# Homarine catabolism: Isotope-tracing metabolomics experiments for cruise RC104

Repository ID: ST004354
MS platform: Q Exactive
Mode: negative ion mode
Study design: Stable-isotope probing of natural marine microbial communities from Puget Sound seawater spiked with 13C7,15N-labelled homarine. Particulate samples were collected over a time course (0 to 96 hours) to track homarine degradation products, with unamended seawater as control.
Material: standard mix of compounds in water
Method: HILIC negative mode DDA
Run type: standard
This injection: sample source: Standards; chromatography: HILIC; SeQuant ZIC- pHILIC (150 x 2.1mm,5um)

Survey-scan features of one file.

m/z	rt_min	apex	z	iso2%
61.998	22.92	3.8e4	-	-
338.896	22.92	1.5e4	-	-
154.971	22.95	7.0e4	-	-
190.081	22.95	1.9e4	-	-
138.913	22.95	1.7e4	-	-
160.964	22.97	1.7e4	-	-
224.918	22.97	1.6e4	-	-
194.961	22.97	1.3e4	-	-
134.054	22.97	1.2e4	-	-
126.055	22.97	1.2e4	-	-
110.071	22.97	1.1e4	-	-
106.047	22.99	2.5e4	-	-
156.939	22.99	1.8e4	-	-
186.067	22.99	1.7e4	-	-
130.050	22.99	1.4e4	-	-
146.096	22.99	1.3e4	-	-
129.045	22.99	1.3e4	-	-
284.942	23.01	2.2e4	-	-
228.940	23.01	1.9e4	-	-
125.054	23.01	1.4e4	-	-
230.967	23.03	1.8e4	-	-
332.903	23.03	1.5e4	-	-
212.026	23.06	1.3e4	-	-
211.062	23.08	2.1e4	-	-
132.039	23.08	1.6e4	-	-
210.974	23.09	2.3e4	-	-
268.965	23.09	2.0e4	-	-
192.963	23.12	5.3e4	-	-
76.981	23.12	1.8e4	-	-
203.928	23.12	1.8e4	-	-
166.957	23.12	1.6e4	-	-
286.918	23.12	1.4e4	-	-
217.084	23.12	1.2e4	-	-
193.964	23.14	2.0e4	-	-
148.070	23.14	1.5e4	-	-
192.972	23.16	2.9e4	-	-
212.237	23.16	1.6e4	-	-
156.907	23.16	1.6e4	-	-
222.929	23.18	5.1e4	-	-
99.925	23.18	2.8e4	-	-
